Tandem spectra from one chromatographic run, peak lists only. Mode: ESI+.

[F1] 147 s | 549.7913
110.0719; 11
129.1023; 2
130.0666; 3
159.0905; 3
165.0727; 2
175.1167; 6
187.0801; 2
271.1769; 3
272.1675; 2
296.1530; 10
306.1223; 5
313.1813; 2
316.1345; 3
324.1449; 8
341.1933; 2
384.2588; 3
386.1300; 2
430.9779; 2
436.7560; 2
458.9554; 2
481.2735; 2
484.2597; 2
506.2766; 2
507.2823; 2
515.0126; 2
540.7847; 2
541.7980; 2
549.7874; 100

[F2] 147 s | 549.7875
110.0699; 17
115.0874; 2
138.0607; 2
158.0927; 2
159.0895; 7
160.0967; 2
165.0759; 2
170.0574; 3
173.1252; 2
175.1159; 3
176.1002; 2
179.0901; 2
199.0649; 3
279.1203; 2
296.1523; 14
297.1511; 2
317.1527; 2
324.1476; 8
442.9996; 2
453.1826; 4
488.3156; 2
506.9686; 2
525.7862; 2
541.1743; 2
542.3442; 1
546.5297; 2
548.0467; 3
549.7882; 100

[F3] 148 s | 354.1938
112.0877; 4
120.0801; 100
121.0843; 9
155.0816; 4
157.1015; 6
158.0952; 5
162.1144; 5
172.0723; 4
175.1210; 28
176.1195; 7
185.0925; 4
190.0990; 5
195.1125; 13
209.1394; 6
210.1248; 28
217.1318; 11
237.1335; 11
245.1294; 6
254.1655; 13
255.1648; 10
264.1594; 8
299.1607; 6
305.1570; 7
321.6685; 7
322.1875; 30
323.1909; 6
348.1894; 24
352.2146; 4

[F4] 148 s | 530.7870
97.9099; 2
129.1118; 2
132.0761; 2
157.1099; 2
158.0921; 2
175.1193; 4
185.0931; 2
189.0934; 2
209.1399; 2
237.1311; 2
254.1610; 2
263.1375; 2
332.1647; 2
378.2214; 2
386.9852; 2
402.2155; 5
420.2407; 2
454.2336; 2
468.2282; 2
487.2285; 2
488.9679; 2
494.2622; 2
501.7682; 2
514.2780; 2
521.7889; 6
522.2722; 6
522.7729; 4
530.7872; 100

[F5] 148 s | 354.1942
112.0873; 7
120.0798; 100
121.0856; 6
157.1004; 8
162.1137; 5
167.1127; 5
175.1174; 19
176.1250; 5
185.0921; 7
195.1092; 13
210.1228; 34
212.1385; 6
217.1319; 5
221.1389; 5
237.1363; 7
254.1586; 19
255.1630; 7
264.1581; 8
285.1601; 5
299.1582; 9
305.1667; 8
321.6741; 8
322.1855; 38
323.2117; 7
347.1920; 6
348.1909; 21
349.1919; 10
351.2137; 7

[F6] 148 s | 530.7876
112.0830; 2
133.0997; 3
157.1177; 3
157.1358; 10
158.1332; 2
159.0940; 2
172.1240; 3
175.1183; 6
187.1018; 2
237.1333; 3
254.1185; 3
286.1731; 3
290.9613; 2
291.1037; 3
306.1540; 2
314.9963; 2
349.1175; 3
399.2057; 3
408.2350; 2
452.7393; 3
487.2358; 2
507.2689; 3
515.2770; 2
521.7961; 2
522.2875; 6
522.7753; 6
523.2817; 4
530.7863; 100

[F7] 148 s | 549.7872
110.0714; 23
138.0688; 4
159.0941; 5
170.0556; 3
175.1165; 6
185.1033; 3
199.0756; 5
213.0903; 3
215.1462; 3
216.1073; 3
296.1506; 10
320.9865; 4
324.1453; 3
325.1364; 3
330.9986; 5
340.1524; 3
387.1297; 3
411.9668; 4
413.1192; 3
435.1808; 5
445.0198; 3
469.7596; 3
495.1700; 3
525.5296; 4
535.7733; 4
537.7705; 3
538.0385; 3
549.7891; 100

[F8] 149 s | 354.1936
112.0866; 9
120.0801; 100
121.0800; 8
140.0802; 7
153.1074; 7
158.0909; 13
169.1073; 6
175.1193; 34
176.1096; 9
194.1295; 7
195.1139; 18
210.1247; 87
254.1581; 29
262.1522; 7
264.1602; 8
293.0179; 14
299.1590; 8
299.6769; 8
306.1604; 9
321.6686; 29
322.1841; 18
322.6734; 7
323.1929; 12
327.6955; 7
347.1963; 8
348.1879; 41

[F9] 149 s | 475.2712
86.0958; 23
157.1324; 18
158.1345; 5
175.1204; 12
183.1493; 24
185.1278; 14
201.0875; 4
211.1489; 7
212.1460; 4
282.1810; 3
316.1100; 4
349.2051; 5
357.7222; 39
358.2214; 20
413.8989; 100
414.2310; 78
414.9017; 6
415.2323; 5
437.9086; 5
473.1965; 3

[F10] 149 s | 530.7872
86.0964; 5
101.0690; 5
154.0956; 5
157.1090; 7
157.1366; 13
195.1107; 5
197.1261; 6
285.1190; 5
301.1739; 6
329.1922; 5
352.1568; 7
382.1521; 5
403.8853; 5
410.9748; 5
427.9382; 5
429.0315; 6
440.2823; 6
440.3342; 6
444.1545; 6
453.2411; 5
463.9446; 6
469.1887; 8
474.3027; 5
501.6127; 10
514.7755; 7
522.7889; 11
524.2863; 6
530.7850; 100

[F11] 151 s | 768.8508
175.1180; 2
187.0702; 6
244.0916; 2
256.0932; 2
274.1021; 3
313.1132; 3
320.1241; 2
331.1236; 2
442.1514; 3
445.2501; 12
446.1523; 3
446.2520; 2
460.1706; 4
461.1700; 2
574.2960; 10
575.2983; 6
632.2188; 4
632.3058; 2
645.3260; 16
646.3322; 6
675.8224; 2
676.3311; 3
676.8251; 3
758.4130; 11
759.4135; 3
759.8473; 4
760.3459; 3
768.8496; 100

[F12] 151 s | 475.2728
86.0956; 16
133.0832; 5
157.1332; 33
158.0907; 4
158.1371; 7
173.0884; 5
175.1193; 15
183.1485; 24
185.1298; 18
211.1422; 4
239.1529; 4
254.8241; 4
282.1782; 5
283.1832; 3
317.2934; 4
325.1882; 4
357.7227; 63
358.2214; 19
358.7312; 13
411.2239; 6
413.7108; 4
413.8998; 100
414.2331; 51
414.5084; 4
414.8993; 5
415.2266; 7
441.2332; 3
459.2661; 13

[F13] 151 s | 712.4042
186.0729; 7
197.0909; 6
202.1405; 8
214.1180; 7
296.1955; 7
357.7177; 10
358.1998; 8
375.0068; 6
420.2362; 6
455.0713; 7
455.2561; 6
509.2664; 6
519.2889; 10
567.1781; 6
584.7070; 6
603.3154; 6
607.6660; 8
620.3454; 6
620.8438; 5
634.9719; 7
638.3407; 7
677.7722; 7
679.8176; 9
689.3663; 6
699.0776; 7
699.3584; 10
707.7756; 8
712.4098; 100

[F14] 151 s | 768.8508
145.0600; 2
159.0758; 4
175.0714; 3
175.1178; 6
185.0527; 2
187.0690; 4
242.0730; 3
262.1712; 2
263.1006; 3
274.1036; 11
284.0877; 2
285.1183; 2
313.1122; 5
331.1303; 5
382.1717; 3
445.2574; 12
446.2552; 3
460.1795; 5
574.2903; 6
632.2223; 7
645.3292; 24
646.3364; 7
675.8156; 2
676.3134; 6
758.4286; 8
760.3360; 5
766.3099; 2
768.8494; 100

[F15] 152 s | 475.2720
86.0957; 17
126.0914; 6
141.0753; 6
142.0963; 7
157.1319; 15
169.1104; 6
175.1225; 12
181.0594; 7
181.0874; 6
184.1478; 6
185.1291; 12
186.1288; 7
187.1057; 6
211.1404; 10
285.1558; 6
288.2026; 6
324.9274; 5
338.0992; 6
357.7195; 42
358.2167; 24
384.9939; 6
413.8960; 100
414.0027; 8
414.2313; 31
414.4068; 10
414.9103; 10
415.7115; 6
459.2787; 20

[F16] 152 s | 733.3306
126.8666; 6
172.0647; 7
176.1214; 7
182.0805; 9
186.0767; 6
187.0700; 7
202.0838; 6
203.0637; 11
239.0990; 6
302.1020; 11
353.1476; 6
371.1180; 8
389.1334; 10
440.1759; 10
445.2588; 9
465.7577; 11
574.3003; 7
632.3146; 6
645.3208; 8
646.3456; 9
671.9795; 6
688.8676; 8
715.3318; 7
715.5928; 8
730.1246; 6
730.3871; 9
730.4448; 6
733.3274; 100

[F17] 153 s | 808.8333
175.1179; 7
197.0446; 5
256.0910; 4
284.0877; 4
313.1089; 5
330.1100; 5
354.0726; 8
424.1428; 4
428.1404; 5
442.1537; 6
445.2542; 19
446.2514; 5
481.1949; 4
499.1772; 4
540.1259; 8
574.2913; 17
575.2285; 4
614.1980; 6
645.3277; 18
646.3361; 11
666.8116; 4
712.1824; 5
717.2945; 5
758.4066; 11
759.8355; 6
760.3470; 6
761.2698; 8
808.8281; 100

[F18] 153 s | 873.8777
121.0266; 10
160.9669; 15
167.0321; 13
204.0885; 12
213.0981; 10
214.1133; 12
240.1369; 12
241.1381; 12
245.0917; 12
253.1475; 16
341.1161; 12
344.1158; 11
479.1768; 11
497.2136; 20
498.2092; 20
674.3375; 14
675.3036; 17
695.5898; 12
743.8054; 11
754.8042; 11
782.1533; 12
822.2649; 12
844.1056; 11
856.8654; 13
861.7173; 14
865.3570; 31
865.7639; 13
873.8742; 100

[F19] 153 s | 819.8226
129.1017; 12
158.0957; 17
175.1187; 13
197.0754; 16
199.0975; 14
200.0730; 11
224.0965; 15
244.8758; 11
262.9499; 10
281.1252; 10
313.1078; 12
342.9919; 12
469.1481; 9
498.0551; 10
576.8270; 10
577.1003; 11
628.0790; 9
644.0225; 26
726.7951; 27
762.3172; 12
770.8391; 47
771.3345; 45
772.3632; 14
782.8279; 12
802.3094; 15
803.7850; 11
816.4296; 11
819.8260; 100

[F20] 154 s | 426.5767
84.0781; 8
93.0428; 7
110.0708; 19
120.0814; 53
212.1116; 19
226.1513; 10
228.1208; 16
241.8539; 8
257.1396; 15
264.9298; 9
267.1467; 28
285.1370; 100
286.1469; 13
295.1696; 9
308.8661; 9
308.9568; 9
349.8560; 17
350.2335; 8
363.1540; 8
390.2373; 10
393.8979; 14
394.2225; 7
405.2504; 13
408.1482; 10
414.1956; 14
415.1850; 11
423.7709; 24
424.2682; 19

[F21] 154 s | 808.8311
175.1162; 11
242.0684; 5
256.0906; 7
313.1018; 4
325.1093; 4
354.1811; 4
387.2048; 5
428.1324; 4
442.1569; 10
445.2473; 9
447.2431; 6
574.2833; 7
575.2188; 6
597.1526; 4
645.3289; 28
646.3374; 11
712.1877; 4
713.1923; 4
742.3926; 4
745.3742; 5
758.4046; 7
759.4285; 4
759.8367; 15
760.3446; 8
760.8309; 9
761.2736; 4
799.8239; 6
808.8344; 100

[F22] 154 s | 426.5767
110.0694; 100
120.0815; 47
121.0379; 16
129.0957; 20
206.1970; 19
212.1237; 18
226.1489; 19
226.1633; 22
257.1405; 64
267.1495; 72
276.1493; 17
285.1345; 42
295.1462; 30
320.9093; 15
326.9150; 18
349.2188; 16
350.2278; 39
350.7332; 22
358.8717; 30
363.0367; 19
374.9302; 19
376.0849; 18
384.1946; 14
387.2752; 27
394.2226; 17
414.1935; 55
415.1991; 19
424.2658; 48

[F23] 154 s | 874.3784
158.9650; 17
204.0851; 19
228.9555; 16
244.0980; 17
300.1879; 19
318.9208; 19
377.8394; 19
396.1104; 17
412.1108; 17
458.1370; 16
474.1302; 16
497.1988; 21
576.3765; 17
586.2868; 23
595.7914; 19
644.2902; 16
657.2472; 25
693.0018; 17
707.9781; 26
709.5612; 18
712.4090; 17
731.7884; 20
786.1027; 19
802.1031; 21
832.7494; 23
840.2787; 18
865.8855; 19
874.3821; 100

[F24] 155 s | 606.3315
166.0593; 8
170.0556; 6
175.1214; 4
223.1494; 10
226.1545; 9
234.1189; 8
235.1814; 4
245.0808; 4
251.1508; 52
252.1575; 6
331.1114; 4
384.2616; 4
398.9921; 4
404.7467; 4
437.2310; 5
463.7265; 4
491.4595; 6
528.5388; 4
549.7877; 25
549.9926; 5
550.2912; 24
560.1498; 6
570.9747; 4
589.3127; 4
600.4604; 5
600.6598; 5
604.2984; 4
606.3289; 100

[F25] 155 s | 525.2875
95.0869; 9
173.1006; 11
185.1245; 8
329.1894; 16
347.8897; 9
363.9122; 7
384.2013; 6
392.8728; 7
396.9827; 6
419.8536; 10
469.8685; 10
481.0197; 9
482.0007; 6
487.5841; 11
488.1465; 12
523.2987; 8
523.6693; 8
525.2936; 100

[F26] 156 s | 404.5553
86.0951; 25
110.0704; 17
130.0643; 19
131.0764; 9
159.0723; 9
159.0922; 15
166.0610; 14
170.0600; 9
173.1260; 23
175.1158; 37
201.1263; 17
201.1473; 16
223.1559; 19
234.1221; 11
251.1497; 53
271.1770; 24
288.2047; 100
289.2082; 9
296.1492; 12
304.1492; 9
313.1604; 16
324.1425; 20
327.1608; 14
339.6694; 15
362.6768; 12
398.8889; 17
401.2864; 59
402.2822; 10

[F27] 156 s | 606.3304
136.0738; 3
138.0671; 4
159.0886; 4
166.0602; 20
169.1330; 6
171.0743; 4
175.1206; 7
176.1218; 5
224.1549; 9
234.1234; 5
246.1802; 4
250.1557; 4
251.1482; 49
323.0282; 4
324.1411; 7
330.9268; 4
343.2077; 4
349.2332; 4
386.1309; 4
437.2277; 6
489.3233; 4
508.7822; 4
549.7889; 28
550.2939; 9
555.1952; 4
592.1163; 4
598.3268; 3
606.3302; 100

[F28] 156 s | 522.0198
86.0961; 12
173.0914; 14
173.1281; 100
174.1286; 19
201.0854; 19
201.1240; 44
215.1402; 12
257.1247; 5
272.1627; 10
306.1510; 6
314.1984; 5
340.1808; 5
450.2777; 6
471.7479; 6
480.2234; 5
500.2588; 11
502.5089; 6
505.5833; 5
522.0163; 9

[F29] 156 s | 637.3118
110.0697; 22
175.1192; 17
185.1244; 19
186.1260; 32
213.0861; 19
214.1184; 11
219.1259; 15
352.1187; 11
372.1649; 20
404.1995; 13
419.2445; 33
421.1777; 21
437.2227; 31
464.2112; 12
466.2217; 10
556.2843; 11
591.0379; 14
605.7885; 39
606.7998; 16
632.5573; 11
633.0654; 12
634.6192; 25
634.7562; 31
634.8986; 84
635.0415; 100
635.1794; 48
635.3256; 32
635.6128; 13

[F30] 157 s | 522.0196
86.0956; 15
87.0991; 5
121.0856; 4
173.0906; 21
173.1273; 100
174.1313; 18
175.1150; 7
201.0886; 10
201.1208; 44
202.1046; 4
202.1267; 5
215.1375; 10
224.1107; 5
272.1568; 7
339.1443; 5
348.1754; 7
355.1223; 4
389.6782; 4
401.1898; 4
418.7171; 6
440.9028; 5
471.7379; 4
486.5843; 7
486.9320; 5
519.5455; 4

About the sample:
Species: Homo sapiens
Mass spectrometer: maXis
Data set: DrugMetabolism
Repository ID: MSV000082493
